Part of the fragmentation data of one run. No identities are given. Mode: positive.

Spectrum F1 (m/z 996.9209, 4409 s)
Major (over 20%)	648.7847	649.7258	979.0492	979.9788
Minor (up to 20%)	628.6208	647.7419	663.8057	664.7594	669.7905	722.7112	723.7412	740.7107	745.6172	936.7828

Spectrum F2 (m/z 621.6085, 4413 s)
Major (over 20%)	345.3773	346.3607	363.3946	364.3892	374.4186	391.4390	392.4614
Minor (up to 20%)	149.0572	169.2154	281.2756	338.3611	347.4301	365.4414	603.5911

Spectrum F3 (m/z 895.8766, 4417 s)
Major (over 20%)	95.0845	134.1148	159.8097	239.0130	268.0193	295.9867	345.2011	367.7272	464.3858	465.1810	487.8974	698.6310	827.0086	860.3821

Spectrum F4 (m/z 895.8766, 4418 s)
Major (over 20%)	593.7631	594.6353	595.6901	620.7211	621.7120	622.7396	878.0635	879.0042
Minor (up to 20%)	565.6208	566.7134	596.6189	636.8134	649.9359	650.8390

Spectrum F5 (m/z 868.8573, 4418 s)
Major (over 20%)	113.0019	157.2063	184.0730	196.9850	270.7578	366.7206	399.0931	406.0836	570.9054	661.1660	855.4867

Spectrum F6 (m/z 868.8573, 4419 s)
Major (over 20%)	594.6663	595.6948	850.9656	851.8671
Minor (up to 20%)	539.5742	560.6729	581.6494	585.6934	587.6736	616.7193	623.7461	808.9991	841.0207	849.7919

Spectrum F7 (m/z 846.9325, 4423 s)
Major (over 20%)	846.9382
Minor (up to 20%)	534.5989	535.6023	562.6306	576.6466	590.6616	591.6652	592.6674	594.6559	828.9307	829.9330	830.9362

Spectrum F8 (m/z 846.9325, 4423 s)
Major (over 20%)	534.8742	590.9858	829.2340
Minor (up to 20%)	563.0799	576.9625	594.9446

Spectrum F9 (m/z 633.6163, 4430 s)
Major (over 20%)	359.4222	377.4309	615.6360
Minor (up to 20%)	149.0698	151.1352	165.1237	219.2199	233.2118	247.2338	261.2536	265.2608	293.3474	297.2965	321.3646

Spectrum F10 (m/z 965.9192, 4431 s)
Major (over 20%)	578.6547	579.6598	580.6728	663.7720	664.7965	665.7568	666.7582	690.8226	691.7896	692.7825
Minor (up to 20%)	577.6726	607.7059	948.0346	949.0881

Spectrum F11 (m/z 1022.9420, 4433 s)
Major (over 20%)	675.7624	676.7920	1005.3860	1006.0504
Minor (up to 20%)	611.6970	639.7510	647.7216	653.7747	673.7648	677.8358	721.8000	723.8988	749.7872	938.1318

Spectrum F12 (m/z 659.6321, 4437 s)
Major (over 20%)	321.3198	359.3741	373.3618	377.4187	391.4554	641.6019	642.6124
Minor (up to 20%)	265.2258	307.2958	403.4411	585.6259	599.4920	601.5427	623.4960

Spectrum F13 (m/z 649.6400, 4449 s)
Major (over 20%)	373.4352	374.4444	375.4466	391.4762	392.4802	393.4745
Minor (up to 20%)	141.0401	149.1251	169.1036	239.2858	297.3046	364.4504	593.3745	631.6242

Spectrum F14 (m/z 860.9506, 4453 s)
Major (over 20%)	184.0734	185.0772	860.9540
Minor (up to 20%)	97.1011	111.1172	124.9997	125.1324	133.0861	186.0781	370.3675

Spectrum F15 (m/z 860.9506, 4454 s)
Major (over 20%)	843.0724	843.9472
Minor (up to 20%)	183.9794	197.1617	370.3788	385.4303	563.7112	575.5225	589.5422	604.5655	800.7810	814.8032	825.8680	842.3411

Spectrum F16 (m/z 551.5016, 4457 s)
Major (over 20%)	239.1765	495.2969	533.4468	534.6404
Minor (up to 20%)	123.0154	137.0598	221.2241	295.2877	296.3310	351.4241	491.4843	492.4275	493.2939	515.5392

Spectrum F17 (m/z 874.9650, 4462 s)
Major (over 20%)	562.6289	874.9690
Minor (up to 20%)	296.3318	324.3630	352.3942	563.6328	566.6237	590.6603	591.6638	618.6920	619.6953	646.7234	856.9586	857.9618

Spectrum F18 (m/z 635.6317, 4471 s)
Major (over 20%)	617.5831	618.6486
Minor (up to 20%)	169.2142	211.2043	225.1700	239.2349	297.3354	323.2636	324.3681	352.4052	379.4245	574.8671	575.5836	599.6653

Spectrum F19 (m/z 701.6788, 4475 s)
Major (over 20%)	373.4205	391.4462	401.4681	419.4698	683.7014
Minor (up to 20%)	219.1642	233.2373	261.2583	275.3449	289.2968	307.3434	317.3322	351.3419	363.3763

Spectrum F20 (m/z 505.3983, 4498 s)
Major (over 20%)	487.4586
Minor (up to 20%)	417.3250	420.8461	429.3208	443.5313	445.4448	447.2319	459.5016	461.3232	463.3887	469.5579	486.5429	488.3996	497.0635

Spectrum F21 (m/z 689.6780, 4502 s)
Major (over 20%)	629.4531	671.6962	672.6823
Minor (up to 20%)	265.2628	323.1707	387.4355	601.6646	615.7813	627.7595	630.6381	631.7861	645.6266	653.5842	673.6042

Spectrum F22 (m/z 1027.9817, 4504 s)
Major (over 20%)	673.8956	729.8619	755.8852	944.1403	969.1277	1011.0189	1012.1422
Minor (up to 20%)	645.7151	647.7964	701.8302	757.9329	776.5851	941.1226	993.2906

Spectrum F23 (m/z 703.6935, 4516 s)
Major (over 20%)	183.9891	307.2416	335.3049	364.2753	365.3141	373.4015	391.4122	401.4348	643.5768	684.9971	685.6546	686.5659
Minor (up to 20%)	289.2104	393.4216

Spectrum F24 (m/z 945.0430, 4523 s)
Major (over 20%)	926.9979	928.0274
Minor (up to 20%)	211.1387	603.3632	645.6563	673.8157	782.8578	783.8731	884.7786	885.8120	886.5734	887.3231	910.0199	926.2433

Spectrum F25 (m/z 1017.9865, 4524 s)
Major (over 20%)	605.7382	632.7083	718.8517	1000.0712	1001.1270
Minor (up to 20%)	603.6451	604.7630	606.6174	688.7467	716.9173	744.8472	829.8665	957.5040	958.1877

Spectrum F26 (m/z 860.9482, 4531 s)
Major (over 20%)	184.0733	296.3314	300.3262	356.3887	860.9528
Minor (up to 20%)	124.9998	185.0771	272.2947	282.3154	324.3628	328.3576	338.3784	352.3936	842.9413

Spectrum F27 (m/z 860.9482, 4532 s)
Major (over 20%)	300.3116	356.3968	843.0396	843.9985
Minor (up to 20%)	184.0020	282.3140	301.2634	357.4330	604.3418	800.8385	802.8015

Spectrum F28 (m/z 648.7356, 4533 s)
Major (over 20%)	631.6677

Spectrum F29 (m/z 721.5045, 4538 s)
Major (over 20%)	184.0734
Minor (up to 20%)	95.0856	125.0001	185.0771	272.2952	282.3173	300.3260	301.3308	310.3473	338.3775	340.3930	356.3882	357.3915	721.5016

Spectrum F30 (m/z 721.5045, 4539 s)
Major (over 20%)	184.0033	272.2449	273.2787	301.2725	310.3802	338.4162	340.4041	580.5864	661.6137	663.5685	702.8420	703.6616	704.6273
Minor (up to 20%)	633.6874

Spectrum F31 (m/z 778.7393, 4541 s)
Major (over 20%)	387.3351	392.4163	637.7655	743.7709	760.7073	761.7547
Minor (up to 20%)	369.3955	390.2979	507.6710	654.8063	655.7866	718.5858	719.5631	735.3095

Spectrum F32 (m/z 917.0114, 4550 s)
Major (over 20%)	617.5122	857.7519	859.0925	898.8450	899.8704
Minor (up to 20%)	755.7164	782.7197	831.8182	832.7211	856.0751	856.9055	859.7417	872.6096	880.8712

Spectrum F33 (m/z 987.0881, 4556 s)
Major (over 20%)	603.5319	687.7341	926.9271	929.1414	969.0958	970.0428
Minor (up to 20%)	659.7631	685.7170	713.8528	783.6039	902.7159	927.8138	943.5617	951.1495

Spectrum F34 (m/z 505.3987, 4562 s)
Major (over 20%)	445.3755	447.2071	487.4503	488.3726
Minor (up to 20%)	417.3142	431.3174	443.4797	446.3200	455.5410	463.5036	469.4299	486.5604	496.8382	497.5875

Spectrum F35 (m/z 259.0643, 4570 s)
Major (over 20%)	199.0905	217.1315	240.1843	241.1622
Minor (up to 20%)	185.2114	195.1748	198.1833	201.0605	202.2261	203.1248	223.2278	231.1934	242.1050	249.7608

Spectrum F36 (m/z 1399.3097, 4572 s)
Major (over 20%)	1381.5024	1382.4716
Minor (up to 20%)	667.8733	818.3566	1146.9500	1147.7374	1211.1801	1226.4200	1314.2443	1338.5278	1339.4312	1340.5199	1353.4773	1380.7119

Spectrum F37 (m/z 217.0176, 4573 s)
Major (over 20%)	59.0500	155.0768	157.0876	173.1828	199.0973
Minor (up to 20%)	114.1335	129.1511	135.1016	147.1274	157.9682	158.9201	175.1319	176.0444	180.2176

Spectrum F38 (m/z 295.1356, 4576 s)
Major (over 20%)	235.1557	237.0670	277.2094
Minor (up to 20%)	123.0418	149.1204	179.0442	207.2418	221.1562	249.2848	253.2402	259.3011	267.2572	276.2823	278.1178

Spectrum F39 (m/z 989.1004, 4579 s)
Major (over 20%)	603.6135	605.7988	687.7659	689.7875	715.8759	970.9712	972.0699
Minor (up to 20%)	577.6101	605.1582	661.8327	782.7775	928.8451	929.7083	931.1876

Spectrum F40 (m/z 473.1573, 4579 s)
Major (over 20%)	195.0362	237.0833	361.1570	417.2195
Minor (up to 20%)	95.0854	103.0754	109.1016	116.9682	123.0419	181.0849	253.1479	325.1607	363.0137	399.2056

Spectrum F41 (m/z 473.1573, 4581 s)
Major (over 20%)	237.0650	417.3111	455.4846
Minor (up to 20%)	195.0477	207.1731	325.2628	399.4299	412.2478	413.2307	414.4857	415.4030	431.4632	437.4569	454.5170

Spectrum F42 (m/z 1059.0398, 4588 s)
Major (over 20%)	759.7872	785.8740	999.0121	1040.9554	1042.0969
Minor (up to 20%)	648.1224	649.6453	974.7343	999.9229	1001.0149	1014.9307	1022.4398	1023.9874	1028.9847

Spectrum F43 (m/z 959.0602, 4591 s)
Major (over 20%)	659.7059	901.0060	941.0585	942.0630
Minor (up to 20%)	576.6965	577.6478	603.6796	631.8500	646.8294	647.8607	853.2953	898.8616	899.8974	923.9806

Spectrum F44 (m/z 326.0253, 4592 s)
Major (over 20%)	266.1068	267.2047	268.1560	307.2570	308.2577	309.3123
Minor (up to 20%)	181.2285	183.2017	237.2054	244.1994	251.2621	253.2591	284.1677	289.2393

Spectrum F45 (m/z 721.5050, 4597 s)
Major (over 20%)	184.0735
Minor (up to 20%)	176.1947	185.0771	193.9650	263.2933	356.3885	357.3945

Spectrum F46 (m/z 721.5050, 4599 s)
Major (over 20%)	183.9583	356.4265	661.5645	663.2210	702.7747	703.7071	704.8060
Minor (up to 20%)	580.9418	597.5920	636.3612	647.7363	677.8353	685.5775	686.7568

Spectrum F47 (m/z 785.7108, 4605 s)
Major (over 20%)	184.0735	417.3705	785.7177
Minor (up to 20%)	95.0853	109.1007	135.1169	146.9822	147.1180	161.1336	185.0777	217.1938	369.3519	602.5161	670.5625

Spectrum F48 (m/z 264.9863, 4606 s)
Major (over 20%)	222.9769	223.9783	264.9868
Minor (up to 20%)	181.0235	207.0033	221.9927	224.9790	241.9877	246.1493	247.2422	247.9722	251.9838

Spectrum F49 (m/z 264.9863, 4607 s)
Major (over 20%)	205.1248	207.2087	246.1874	247.1749
Minor (up to 20%)	109.0646	137.1164	177.1193	180.9933	187.1725	191.1416	193.2086	223.1600	229.1428	237.2254

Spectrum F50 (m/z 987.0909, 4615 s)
Major (over 20%)	603.6228	687.8212	902.4647	926.9659	927.9285	929.7203	968.9668	970.0616
Minor (up to 20%)	659.8373	731.6531	816.0597	928.9799	951.1710	952.1932

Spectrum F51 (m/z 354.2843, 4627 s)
Major (over 20%)	103.0390	175.0587
Minor (up to 20%)	294.1895	295.1767	296.1519	308.2850	312.3135	318.3337	336.2555	337.2707

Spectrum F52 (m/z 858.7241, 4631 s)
Major (over 20%)	184.0145	798.7646	840.9140	841.7877
Minor (up to 20%)	574.1218	574.9847	601.7875	602.5921	773.6531	799.6835	800.5317	801.3460	822.9873	823.9871

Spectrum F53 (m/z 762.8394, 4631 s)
Major (over 20%)	100.1120	184.0735	356.3890
Minor (up to 20%)	185.0772	186.0779	551.3302	607.3895	663.4537

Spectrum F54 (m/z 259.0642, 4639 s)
Major (over 20%)	156.9104	199.1011	203.2559	217.0779	240.2689	241.1326	242.0543
Minor (up to 20%)	147.0882	148.9968	187.0554	198.1885	204.7781	215.1503	216.0799

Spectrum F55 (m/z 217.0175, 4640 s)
Major (over 20%)	155.1385	157.0940	173.0703	199.0502
Minor (up to 20%)	114.0520	115.0177	133.0641	134.9831	147.1140	156.0816	158.0247	175.1620	176.0891	198.1807

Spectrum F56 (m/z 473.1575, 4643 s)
Major (over 20%)	195.0361	237.0827	361.1574	417.2190
Minor (up to 20%)	103.0752	104.9922	107.9667	116.9679	195.0985	225.1100	267.1199	296.9387	305.0942	415.2302

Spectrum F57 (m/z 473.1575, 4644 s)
Major (over 20%)	237.0131	417.2016	455.3882
Minor (up to 20%)	195.1198	325.1888	388.2241	390.9837	412.4201	413.3048	415.1902	431.1532	437.3646	454.3246	456.3100

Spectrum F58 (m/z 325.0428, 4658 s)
Major (over 20%)	224.9791	266.0062	266.9897
Minor (up to 20%)	222.9939	223.9783	265.0049

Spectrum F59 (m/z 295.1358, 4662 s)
Major (over 20%)	179.0262	235.0627	237.1631	277.2150
Minor (up to 20%)	123.0790	177.1931	221.2245	234.2801	236.1564	239.1478	253.2272	259.3235	276.2927	278.1460

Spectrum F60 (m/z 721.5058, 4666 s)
Major (over 20%)	184.0735	338.3784	339.3818	566.6237	567.6265	632.7072
Minor (up to 20%)	185.0765	296.3322	324.3630	356.3890	576.6442	577.6497	633.7103	650.7235

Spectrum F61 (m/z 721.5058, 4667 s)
Major (over 20%)	338.3630	566.7001	567.7194	632.8043	633.7718	661.5524	703.6558
Minor (up to 20%)	183.9506	324.3767	352.4292	576.8047	663.4924	702.7773	704.6827

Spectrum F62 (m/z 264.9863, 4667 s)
Major (over 20%)	222.9772	223.9786	264.9873
Minor (up to 20%)	139.9974	207.0035	221.9928	224.9791	241.9887

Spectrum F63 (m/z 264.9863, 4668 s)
Major (over 20%)	205.0830	246.2403	247.1823
Minor (up to 20%)	81.0392	123.1054	137.1473	149.0285	181.0612	204.2034	206.1303	206.9792	223.2000	229.2718	248.1321

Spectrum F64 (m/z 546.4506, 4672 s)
Major (over 20%)	447.4142	528.4992	529.4943
Minor (up to 20%)	461.2691	462.1982	464.0967	470.1734	485.6528	486.4513	487.2795	488.3530	489.2525	503.7587	527.7596

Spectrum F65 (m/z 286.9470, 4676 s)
Major (over 20%)	104.9063	268.1638	269.2223
Minor (up to 20%)	154.0457	203.1060	205.0110	213.1987	226.2216	227.1278	228.1590	229.1078	243.1413	245.1568	270.1648

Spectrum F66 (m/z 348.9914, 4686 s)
Major (over 20%)	289.1368	331.3186
Minor (up to 20%)	179.0498	186.9881	195.1387	249.1768	261.1304	267.1600	291.2479	305.3741	306.2276	313.2282	330.2902	339.9923

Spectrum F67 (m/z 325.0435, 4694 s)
Major (over 20%)	265.0944	267.1331	289.2274	306.2576	307.2289
Minor (up to 20%)	123.0699	181.0061	193.1589	237.1359	263.2231	266.0468	279.2303	283.3123	308.2211

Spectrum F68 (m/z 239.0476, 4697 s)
Major (over 20%)	116.9682	138.0007	162.0008	179.0273	180.9952	195.0365	196.0399	197.0404
Minor (up to 20%)	117.9714	138.9849	156.0114	180.0114	182.1545	222.1854

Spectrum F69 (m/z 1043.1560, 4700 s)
Major (over 20%)	958.6008	960.8898	985.6281	1007.7538	1008.5508	1025.1348	1026.1488
Minor (up to 20%)	785.9746	881.0987	881.9274	969.1838	982.2036	983.8503	1006.9481

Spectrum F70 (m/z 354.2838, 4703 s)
Major (over 20%)	103.0131	175.0108	337.2939
Minor (up to 20%)	181.9852	222.1373	294.1997	295.1065	296.1897	312.1982	318.3348	336.2490

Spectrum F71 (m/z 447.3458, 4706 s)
Major (over 20%)	85.0490	99.0674	141.0827	289.1380	307.2317
Minor (up to 20%)	83.0934	148.9660	166.9821	387.2567	389.2106	429.4318

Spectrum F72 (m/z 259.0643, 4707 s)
Major (over 20%)	199.2177	217.0526	240.1869	241.1308
Minor (up to 20%)	76.0712	156.9093	185.1821	201.1690	203.1223	211.1105	214.1041	215.1439	215.9807	242.1086

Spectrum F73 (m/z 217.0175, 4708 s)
Major (over 20%)	59.0605	156.9745	172.9844	199.0679
Minor (up to 20%)	111.0206	128.9514	146.1356	155.0369	157.8001	159.0045	171.1220	174.0090	174.9939	175.9446

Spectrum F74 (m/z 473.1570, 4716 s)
Major (over 20%)	104.9923	195.0363	237.0830	361.1569	417.2196
Minor (up to 20%)	103.0753	116.9681	123.0425	166.9081	253.1413	296.9419	320.9683	391.8697	462.2037

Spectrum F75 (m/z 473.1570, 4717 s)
Major (over 20%)	237.0558	417.2383	455.3737
Minor (up to 20%)	175.1248	195.0123	388.2004	391.2185	412.3488	413.2249	415.1324	428.3597	437.2695	454.3940	456.3116

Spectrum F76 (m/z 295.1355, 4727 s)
Major (over 20%)	179.0654	235.1679	237.1245	277.2292
Minor (up to 20%)	123.1050	159.0637	207.1246	221.2390	233.2180	252.2963	253.1578	259.2697	276.2311	278.2185

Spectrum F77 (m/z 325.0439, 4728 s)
Major (over 20%)	98.9840	153.0702	223.9948	224.9792	233.0365	266.9874
Minor (up to 20%)	141.9960	215.0260	228.0932	229.1014	249.9742	251.0472	266.0058	267.0121

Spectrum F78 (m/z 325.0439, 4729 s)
Major (over 20%)	250.9656	267.0233	285.2575	309.2239
Minor (up to 20%)	133.0424	137.0109	183.0297	197.1248	245.0231	253.1620	269.0698	291.2603	308.3541	310.3373

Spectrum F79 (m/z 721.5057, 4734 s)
Major (over 20%)	184.0733
Minor (up to 20%)	142.9889	185.0769	186.0317	207.9596	274.7205	284.9307	292.2448	292.9181	301.0306	323.0724	335.3671	408.7776	676.4442

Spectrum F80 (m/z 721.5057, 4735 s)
Major (over 20%)	183.9988	636.4137	660.7739	661.4517	663.2708	685.8846	702.8456	703.6657	704.5201
Minor (up to 20%)	597.6584	639.2672	662.3507	664.1811	685.1866

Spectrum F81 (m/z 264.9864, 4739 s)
Major (over 20%)	222.9771	223.9786	264.9873
Minor (up to 20%)	181.0238	207.0037	221.9929	224.9795	241.9881

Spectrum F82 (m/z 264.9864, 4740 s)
Major (over 20%)	207.0686	246.2366	247.2917
Minor (up to 20%)	81.0438	123.0523	124.9398	151.1776	177.2008	181.0924	193.2268	205.1805	222.1342	223.0682	248.2991

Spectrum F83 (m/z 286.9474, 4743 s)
Major (over 20%)	104.9308	229.0257	269.1930
Minor (up to 20%)	137.0250	177.0399	204.8805	225.8287	227.0027	228.0162	243.9781	245.0926	251.2130	268.1716	270.1617

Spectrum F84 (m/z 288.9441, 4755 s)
Major (over 20%)	104.9922	106.0862
Minor (up to 20%)	116.9091	144.9403	172.9718	174.9147	174.9709	206.9552	227.2009	228.2043	229.0339

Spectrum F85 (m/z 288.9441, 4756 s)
Major (over 20%)	88.0869	104.8920	106.0093	227.1603	229.1096	230.9788	271.1534
Minor (up to 20%)	107.0901	206.9886	228.2598	230.2060	244.0322	270.2431	272.2479

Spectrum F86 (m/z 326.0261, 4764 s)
Major (over 20%)	265.1770	266.0225	267.1772	289.2155	307.2168	308.2176	309.1988
Minor (up to 20%)	123.1198	181.0937	237.0836	268.0886	280.2751	283.2285	291.2787

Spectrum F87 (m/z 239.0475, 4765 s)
Major (over 20%)	116.9681	138.0006	162.0007	179.0272	180.9951	195.0364	196.0398	197.0404
Minor (up to 20%)	117.9713	138.9844	156.0112	180.0111	182.1540	222.1858

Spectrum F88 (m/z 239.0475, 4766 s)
Major (over 20%)	179.0103	195.0407	196.0551	197.0143
Minor (up to 20%)	133.0751	178.1186	180.0236	181.1311	182.1085	193.1430	220.1301	221.2009	222.2400

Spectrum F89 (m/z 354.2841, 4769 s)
Major (over 20%)	102.9896	175.0337	336.2775	337.2528
Minor (up to 20%)	163.0756	182.1003	269.1780	294.1065	295.1425	296.1700	312.2618	319.2689

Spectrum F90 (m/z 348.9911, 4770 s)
Major (over 20%)	289.2334	291.1053	330.2617	331.2338
Minor (up to 20%)	187.0969	243.1908	261.2217	266.9144	303.2935	305.2413	307.2218	320.3249	332.2632	340.4197

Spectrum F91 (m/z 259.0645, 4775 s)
Major (over 20%)	177.1488	199.0462	201.2054	217.0721	240.2511	241.1860	242.1621
Minor (up to 20%)	151.1317	156.9308	159.1101	187.0622	198.1419	203.1770	214.1147

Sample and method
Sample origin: Homo sapiens
Mass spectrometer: LTQ Orbitrap Velos
Method: lipidomics, positive mode
Material: Calu-3 2B4 cells
Treatment: mock infection
Time: 0 hours
Title: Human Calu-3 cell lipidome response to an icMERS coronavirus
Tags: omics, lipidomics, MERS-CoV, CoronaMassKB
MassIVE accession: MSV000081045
